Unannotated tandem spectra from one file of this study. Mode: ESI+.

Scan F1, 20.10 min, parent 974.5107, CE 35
947.661:52 947.805:434 947.947:793 948.088:999 948.225:930 948.362:689 948.501:428 948.644:240 948.788:128 948.932:57

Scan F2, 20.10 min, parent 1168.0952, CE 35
1105.431:92 1105.596:361 1105.762:729 1105.927:999 1106.093:977 1106.259:782 1106.425:520 1106.592:306 1106.758:158 1106.926:66

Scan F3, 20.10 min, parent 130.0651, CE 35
72.081:586 84.045:723 84.081:999 85.076:189 87.092:171 95.086:225 112.076:558 112.095:186 113.071:712 113.107:179

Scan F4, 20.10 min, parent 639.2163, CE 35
448.142:236 505.656:222 542.680:224 556.677:279 557.177:186 565.190:299 565.683:999 566.184:464 630.212:343 630.707:280

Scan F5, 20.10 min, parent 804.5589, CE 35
733.148:522 733.398:504 745.750:548 745.917:488 777.924:433 778.047:768 778.173:999 778.298:868 778.423:725 778.546:417

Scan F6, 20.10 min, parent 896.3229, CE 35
859.731:114 863.737:500 863.988:999 864.237:985 864.487:720 864.737:385 864.986:191 868.146:180 868.480:243 868.814:163

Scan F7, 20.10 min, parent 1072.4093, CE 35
1055.411:83 1055.577:87 1065.414:82 1069.751:95 1069.917:138 1070.084:166 1070.250:171 1070.417:163 1070.582:110 1072.424:999

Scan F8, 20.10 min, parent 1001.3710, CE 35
947.654:92 947.797:373 947.940:738 948.082:999 948.224:912 948.366:723 948.509:512 948.652:283 948.795:152 948.938:75

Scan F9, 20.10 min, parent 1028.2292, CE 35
947.655:116 947.798:427 947.940:803 948.082:999 948.224:957 948.366:743 948.508:487 948.651:258 948.794:130 1002.086:54

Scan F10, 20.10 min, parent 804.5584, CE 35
733.150:999 733.399:766 745.586:748 745.752:976 745.919:879 746.085:596 778.050:778 778.175:739 778.300:858 778.424:692

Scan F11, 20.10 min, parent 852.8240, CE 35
829.331:123 829.458:427 829.581:807 829.702:999 829.822:923 829.943:731 830.065:461 830.190:264 830.316:134 830.443:55

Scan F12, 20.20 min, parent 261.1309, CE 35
155.070:43 219.897:357 233.106:71 234.013:47 237.908:999 243.101:62 243.137:105 243.173:87 243.211:49 255.919:115

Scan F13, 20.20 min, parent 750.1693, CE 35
693.631:610 693.880:999 694.128:793 694.377:460 694.627:203 694.878:55

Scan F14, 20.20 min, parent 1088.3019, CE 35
557.331:200 575.269:184 614.353:227 628.368:381 703.329:302 713.422:430 714.425:168 784.460:999 785.463:426 816.412:154

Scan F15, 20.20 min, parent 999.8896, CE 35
859.464:69 918.503:58 918.835:115 919.168:120 919.501:79 924.508:597 924.839:999 925.169:808 925.501:436 925.834:129

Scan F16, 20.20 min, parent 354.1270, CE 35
227.063:36 306.160:999 307.163:128 312.116:721 313.119:75

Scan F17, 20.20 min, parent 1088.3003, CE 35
784.461:887 1070.013:437 1070.156:498 1070.299:485 1086.029:404 1086.171:725 1086.313:972 1086.457:999 1086.599:899 1086.742:603

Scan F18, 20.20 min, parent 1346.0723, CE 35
1097.597:861 1098.599:461 1252.900:406 1278.616:999 1278.783:840 1278.950:954 1279.119:826 1279.288:507 1282.341:402 1300.675:552

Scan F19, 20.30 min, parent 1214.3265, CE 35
495.183:240 1067.189:248 1067.525:251 1096.245:280 1096.531:250 1097.597:999 1098.599:619 1178.443:320 1178.568:250 1178.692:252

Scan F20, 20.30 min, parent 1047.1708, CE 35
366.140:999 549.302:656 657.237:410 772.434:416 838.446:748 937.516:798 997.155:475 997.382:672 997.493:688 1008.553:634

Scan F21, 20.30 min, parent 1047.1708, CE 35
366.140:999 549.301:821 549.804:456 772.433:494 838.443:819 937.512:973 938.515:551 987.703:427 1008.550:681 1009.553:438

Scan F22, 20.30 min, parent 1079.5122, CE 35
366.139:463 495.183:999 657.237:865 838.446:304 937.517:383 948.336:288 1076.284:416 1076.407:578 1076.533:616 1076.661:472

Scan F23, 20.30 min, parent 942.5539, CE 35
366.140:449 897.542:517 897.938:380 913.643:419 913.745:999 913.846:868 913.946:907 914.046:922 914.146:692 914.246:612

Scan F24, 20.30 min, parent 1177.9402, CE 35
1142.059:383 1172.695:339 1172.821:470 1172.946:704 1173.072:671 1173.196:535 1173.322:499 1173.447:284 1176.323:474 1177.952:999

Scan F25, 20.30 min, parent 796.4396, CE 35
367.234:161 394.245:276 590.366:169 693.628:627 693.878:999 694.128:812 694.379:461 694.630:178 762.899:175 778.752:196

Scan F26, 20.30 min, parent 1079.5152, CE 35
366.140:408 495.183:999 549.303:388 657.237:744 838.445:537 937.514:634 1008.552:461 1076.406:433 1076.531:382 1076.656:380

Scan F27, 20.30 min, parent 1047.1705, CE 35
366.140:999 549.302:811 549.804:471 772.434:440 838.445:843 839.448:401 937.514:970 938.521:473 997.267:478 1008.552:680

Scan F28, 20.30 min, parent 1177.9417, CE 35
1097.601:999 1098.603:559 1121.926:316 1141.806:354 1141.932:595 1142.058:726 1142.184:743 1142.308:548 1142.432:458 1142.560:345

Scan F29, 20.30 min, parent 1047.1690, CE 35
1039.617:292 1039.731:270 1042.508:340 1042.618:508 1042.731:476 1042.841:585 1042.953:473 1043.065:481 1043.176:353 1047.184:999

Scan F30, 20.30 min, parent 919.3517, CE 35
888.911:503 889.054:845 889.197:996 889.340:999 889.483:660 889.626:530 894.498:618 894.698:697 894.898:706 895.099:443
